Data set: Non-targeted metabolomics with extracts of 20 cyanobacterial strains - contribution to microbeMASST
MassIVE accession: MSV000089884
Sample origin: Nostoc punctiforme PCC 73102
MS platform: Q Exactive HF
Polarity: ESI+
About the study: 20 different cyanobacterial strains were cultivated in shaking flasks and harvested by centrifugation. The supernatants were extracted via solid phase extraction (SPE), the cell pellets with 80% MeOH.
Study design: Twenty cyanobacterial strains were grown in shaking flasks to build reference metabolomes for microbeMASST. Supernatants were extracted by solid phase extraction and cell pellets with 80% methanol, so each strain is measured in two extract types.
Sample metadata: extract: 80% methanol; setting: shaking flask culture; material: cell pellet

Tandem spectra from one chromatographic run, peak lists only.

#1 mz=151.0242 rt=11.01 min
strong (>30%): 95.086 151.024 81.071 128.019 67.055 109.065 109.102 146.030 93.070 105.070 87.920

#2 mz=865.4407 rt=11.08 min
strong (>30%): 865.439
medium (5-30%): 541.334 703.386 303.340 303.307
weak (<5%): 347.092 453.216 315.852

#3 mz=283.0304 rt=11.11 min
strong (>30%): 268.978
medium (5-30%): 266.998 58.287 222.546 109.819
weak (<5%): 261.051 65.236 164.578 61.687 149.393 52.460

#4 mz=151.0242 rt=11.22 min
strong (>30%): 151.025 128.019 81.071 95.086 67.055 109.066 100.024 107.086
medium (5-30%): 77.077 95.050 107.886 116.944

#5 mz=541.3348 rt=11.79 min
strong (>30%): 541.335
medium (5-30%): 303.332 330.740 161.996 416.920 516.472 126.959
weak (<5%): 65.927

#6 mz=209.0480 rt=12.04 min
strong (>30%): 209.048 203.940
medium (5-30%): 111.080 126.936

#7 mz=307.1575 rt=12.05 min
strong (>30%): 229.001 214.986 213.007
medium (5-30%): 197.012 247.013 198.991 257.033 232.996 225.042 241.037 307.157 255.052 230.981 239.058

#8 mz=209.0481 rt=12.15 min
strong (>30%): 209.048 123.081 203.940 198.110 204.107 83.086 91.058

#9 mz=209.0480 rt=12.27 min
strong (>30%): 209.048 107.086
medium (5-30%): 179.086 194.111 69.071 147.173

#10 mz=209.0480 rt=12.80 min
strong (>30%): 209.048 95.086 110.122 193.872

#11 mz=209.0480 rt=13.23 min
strong (>30%): 209.048
medium (5-30%): 63.039 89.992

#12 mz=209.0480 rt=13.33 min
strong (>30%): 209.048
medium (5-30%): 117.957

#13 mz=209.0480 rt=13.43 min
strong (>30%): 209.047 207.031 120.002

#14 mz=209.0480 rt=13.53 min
strong (>30%): 209.048 134.176 59.997

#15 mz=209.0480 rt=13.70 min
strong (>30%): 209.047 143.888 95.086

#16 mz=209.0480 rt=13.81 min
strong (>30%): 209.048 207.032
medium (5-30%): 64.027

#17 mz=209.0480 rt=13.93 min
strong (>30%): 209.048 207.032 200.931 106.016 132.872

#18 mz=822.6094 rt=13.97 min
strong (>30%): 74.097
medium (5-30%): 216.969 57.071
weak (<5%): 303.319

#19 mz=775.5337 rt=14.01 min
strong (>30%): 775.533
medium (5-30%): 495.290 497.307 73.029 521.305 85.029 95.085 457.462 83.086 61.029 519.292 313.273 301.772 616.848

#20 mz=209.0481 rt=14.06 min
strong (>30%): 209.048 87.978 80.105

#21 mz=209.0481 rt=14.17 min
strong (>30%): 209.048 203.938
medium (5-30%): 187.176 83.086

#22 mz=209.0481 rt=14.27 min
strong (>30%): 209.048 119.088 146.903 61.919

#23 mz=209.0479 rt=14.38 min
strong (>30%): 209.048
medium (5-30%): 203.937 96.091

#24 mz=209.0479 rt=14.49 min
strong (>30%): 209.048
medium (5-30%): 192.238 69.972

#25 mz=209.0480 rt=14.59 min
strong (>30%): 209.047
medium (5-30%): 54.155 134.718 93.342

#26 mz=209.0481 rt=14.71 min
strong (>30%): 209.048 207.033 181.101

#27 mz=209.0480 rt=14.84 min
strong (>30%): 209.048 203.937
medium (5-30%): 174.869 190.829 55.056

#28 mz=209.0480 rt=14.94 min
strong (>30%): 209.048 105.471
medium (5-30%): 145.014 61.701 162.550

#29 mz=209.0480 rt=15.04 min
strong (>30%): 209.047 207.035 73.048

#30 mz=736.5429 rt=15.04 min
strong (>30%): 74.097 217.064
medium (5-30%): 495.265 57.071 303.323
weak (<5%): 500.142 204.763 204.242

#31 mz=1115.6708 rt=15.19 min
strong (>30%): 1115.669 835.429
medium (5-30%): 859.426 303.338 497.310 523.160 581.200 777.548
weak (<5%): 521.308 172.801 303.305 273.980 91.919 216.046

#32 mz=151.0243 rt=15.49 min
strong (>30%): 151.025 128.020 68.936 100.025 146.029 95.086
medium (5-30%): 118.035 65.925

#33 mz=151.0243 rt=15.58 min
strong (>30%): 151.024 128.019 109.065 105.004 123.081
medium (5-30%): 100.025 107.086 82.015 146.029 67.936 55.998

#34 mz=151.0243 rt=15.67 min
strong (>30%): 151.024 117.967 109.904 109.066 128.020 95.086 123.081 100.025
medium (5-30%): 81.070

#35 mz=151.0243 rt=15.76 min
strong (>30%): 151.024 128.020 117.966 146.030 81.070 116.966 100.025 123.081 128.987 87.050
medium (5-30%): 109.102

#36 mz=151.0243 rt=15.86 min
strong (>30%): 151.024 117.966 128.020 109.065 140.982
medium (5-30%): 123.080 105.070 95.086 75.026 67.055 99.859

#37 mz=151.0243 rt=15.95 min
strong (>30%): 151.025 128.019 95.086 116.966 117.966
medium (5-30%): 109.065 109.102 133.093 100.025 93.037 66.883

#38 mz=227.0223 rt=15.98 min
strong (>30%): 86.097 210.990 69.071 83.086 55.055 113.964 114.091 74.033

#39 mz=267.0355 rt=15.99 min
strong (>30%): 91.058 73.047 229.001
medium (5-30%): 267.034 252.983 265.019 247.013 225.043 251.007 177.017 181.996 215.820

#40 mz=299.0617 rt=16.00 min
strong (>30%): 299.062
medium (5-30%): 285.028 283.030 220.760 73.047 77.947

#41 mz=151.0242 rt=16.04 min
strong (>30%): 151.025 131.954 95.086 81.070 109.066 123.081 93.055
medium (5-30%): 75.045 77.024 75.027

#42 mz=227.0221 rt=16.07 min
strong (>30%): 217.856 227.021 69.070 217.878
medium (5-30%): 184.204 87.069 87.013 89.057

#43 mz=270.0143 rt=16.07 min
strong (>30%): 224.300 267.999 103.599 149.388 82.952 69.359 111.588 54.145

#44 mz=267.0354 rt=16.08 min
strong (>30%): 73.047 91.058 229.002
medium (5-30%): 252.983 267.035 265.020 227.022 251.002 247.013
weak (<5%): 240.947 211.027 225.043 248.989 252.952

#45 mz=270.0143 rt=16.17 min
strong (>30%): 224.300 259.837 58.878 50.141 221.512 185.296 90.658 149.318 63.401 125.683

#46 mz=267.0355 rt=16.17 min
strong (>30%): 73.047 91.058 229.001
medium (5-30%): 252.984 267.035 265.019 227.022 251.005 225.043 248.989 247.011 211.028 240.948
weak (<5%): 192.984

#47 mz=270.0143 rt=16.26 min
strong (>30%): 50.226 53.364 133.086 86.582 67.448

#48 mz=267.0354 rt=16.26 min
strong (>30%): 91.058 73.047 229.002 252.983
medium (5-30%): 267.035 265.019 227.022 225.043 211.027 247.011 251.004 240.947
weak (<5%): 250.967

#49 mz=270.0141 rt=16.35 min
strong (>30%): 91.058 169.116 209.257 134.130 60.909

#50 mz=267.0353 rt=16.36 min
strong (>30%): 91.058 73.047 229.002
medium (5-30%): 252.983 265.020 267.035 227.021 240.948 251.005 225.043 250.971 211.027 248.989 247.013

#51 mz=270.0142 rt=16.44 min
strong (>30%): 224.299 91.515 147.549 208.872 62.443 73.464 72.832 83.450 83.708

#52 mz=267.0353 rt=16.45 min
strong (>30%): 73.047 91.058 229.002
medium (5-30%): 252.983 267.035 265.019 227.022 251.005 225.043 247.012 211.028
weak (<5%): 240.947 250.969

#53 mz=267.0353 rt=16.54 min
strong (>30%): 73.047 91.058 229.002
medium (5-30%): 252.983 265.019 267.035 227.022 251.004 247.011 211.027
weak (<5%): 248.988 225.042 75.027 61.011

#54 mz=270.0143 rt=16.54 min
strong (>30%): 72.423 148.447 224.301 146.673 90.737 265.409 155.071 111.075 94.790 70.217 108.208

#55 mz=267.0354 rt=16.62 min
strong (>30%): 91.058 73.047 229.001
medium (5-30%): 252.983 265.020 267.035 227.022 247.012 217.856 211.028 225.044 251.004 240.948
weak (<5%): 250.972

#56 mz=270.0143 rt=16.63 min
strong (>30%): 191.806 89.900

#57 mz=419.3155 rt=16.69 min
strong (>30%): 71.086 149.023 85.102 57.071

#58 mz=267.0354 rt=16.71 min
strong (>30%): 73.047 91.058 229.002
medium (5-30%): 252.983 265.020 267.035 227.023 251.005 225.043 211.026 217.840
weak (<5%): 217.864 247.013 254.962

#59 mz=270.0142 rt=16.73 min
strong (>30%): 149.670 173.357 118.416 164.227 241.698 104.952 54.748 116.369

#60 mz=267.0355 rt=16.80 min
strong (>30%): 73.047 91.058 229.001
medium (5-30%): 252.984 267.035 265.019 211.027 227.022 225.042 240.947 251.004 248.988
weak (<5%): 247.013 67.087

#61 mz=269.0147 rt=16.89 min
strong (>30%): 73.047 91.058 266.997 254.959 220.255 93.054
medium (5-30%): 220.234 230.998 75.044 129.017 235.755

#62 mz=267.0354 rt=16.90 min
strong (>30%): 73.047 91.058 229.001 252.984
medium (5-30%): 267.035 265.020 227.021 247.013 240.947 225.044 251.005 211.028
weak (<5%): 75.027 248.989

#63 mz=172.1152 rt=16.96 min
strong (>30%): 172.115 91.058 73.047
weak (<5%): 72.045 89.071

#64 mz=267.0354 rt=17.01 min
strong (>30%): 91.058 73.047 229.001
medium (5-30%): 267.036 265.019 252.983 247.013 225.042 211.027
weak (<5%): 227.022 240.947 248.989 75.027 192.983

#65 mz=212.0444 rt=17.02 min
strong (>30%): 212.047 54.854 99.020 146.388 155.325

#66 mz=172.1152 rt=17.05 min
strong (>30%): 172.115 91.058
medium (5-30%): 73.047
weak (<5%): 69.049 104.012 72.045

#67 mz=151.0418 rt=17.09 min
strong (>30%): 151.041 95.086 91.058 81.070 109.101 59.060 61.886

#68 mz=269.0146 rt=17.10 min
strong (>30%): 266.997 91.058 73.047 254.961 93.054
medium (5-30%): 230.998 75.044 253.954

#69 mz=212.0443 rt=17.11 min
strong (>30%): 212.046 79.009 76.945

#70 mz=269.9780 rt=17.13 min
strong (>30%): 269.977
medium (5-30%): 73.047 267.997
weak (<5%): 255.958 93.054 56.036 91.058 75.044 162.159

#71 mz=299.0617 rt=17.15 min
strong (>30%): 285.028 268.997
medium (5-30%): 91.058 73.047 52.001

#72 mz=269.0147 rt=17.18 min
strong (>30%): 73.047 266.997 91.058 254.958 230.999
medium (5-30%): 93.054 228.999 75.044 250.966 229.022 242.942 253.951 178.144 195.846

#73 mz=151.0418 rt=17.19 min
strong (>30%): 151.041 95.086 91.058 93.055 109.102
medium (5-30%): 73.047 109.065 75.027 93.037 81.070 75.044 77.023

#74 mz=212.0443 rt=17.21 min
strong (>30%): 212.047 133.527 68.310

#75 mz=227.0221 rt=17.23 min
strong (>30%): 128.002 117.097 136.168 55.055

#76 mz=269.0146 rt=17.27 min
strong (>30%): 91.058 73.047 266.996 254.958
medium (5-30%): 230.997 93.054 75.044 220.233 220.258 253.951 228.998 229.020 92.056

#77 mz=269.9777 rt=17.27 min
strong (>30%): 269.977
medium (5-30%): 267.996
weak (<5%): 73.047 255.960 91.057 51.017 74.047 60.975

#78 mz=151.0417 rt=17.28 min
strong (>30%): 151.040 95.086 93.055 91.058 73.048 75.027 109.101 75.044
medium (5-30%): 81.070 77.023 123.081 93.037 92.947 109.065

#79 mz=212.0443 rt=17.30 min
strong (>30%): 212.047 161.860
medium (5-30%): 56.904

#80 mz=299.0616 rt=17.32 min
strong (>30%): 285.029
medium (5-30%): 91.058 269.000 299.061 163.059 73.047 225.755 156.054

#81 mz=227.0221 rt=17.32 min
strong (>30%): 222.392 67.320 83.627 108.639 156.796 138.429 68.926 93.842 54.778

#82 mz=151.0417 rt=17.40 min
strong (>30%): 151.042 91.058 95.086 73.047 93.055 93.037
medium (5-30%): 95.033 109.065 75.044 109.101 81.070 75.027 67.055

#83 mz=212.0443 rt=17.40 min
strong (>30%): 212.046 105.059

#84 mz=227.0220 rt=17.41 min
strong (>30%): 69.071 110.840 117.103

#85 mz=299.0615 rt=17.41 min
strong (>30%): 285.029 268.995
medium (5-30%): 283.051 73.047 91.057 227.039 93.055

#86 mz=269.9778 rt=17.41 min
strong (>30%): 269.976
medium (5-30%): 267.999
weak (<5%): 73.047 91.057 255.959 229.999 70.016 54.982

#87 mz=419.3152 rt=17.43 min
strong (>30%): 71.086 149.023 57.071 85.102

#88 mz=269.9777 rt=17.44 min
strong (>30%): 269.977
medium (5-30%): 267.998
weak (<5%): 73.047 91.058 255.962 175.009 177.201 165.981 74.051 179.204

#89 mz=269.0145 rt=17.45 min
strong (>30%): 91.058 266.996 73.047 254.958 230.999
medium (5-30%): 93.054 75.044 229.000 253.953 220.765 252.973 242.946

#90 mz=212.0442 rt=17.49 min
strong (>30%): 212.047 156.175 199.999 51.019

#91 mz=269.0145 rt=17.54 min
strong (>30%): 91.058 73.047 266.995 254.957 230.999
medium (5-30%): 93.054 75.044 253.953 228.998 229.021 249.008 252.995 74.047
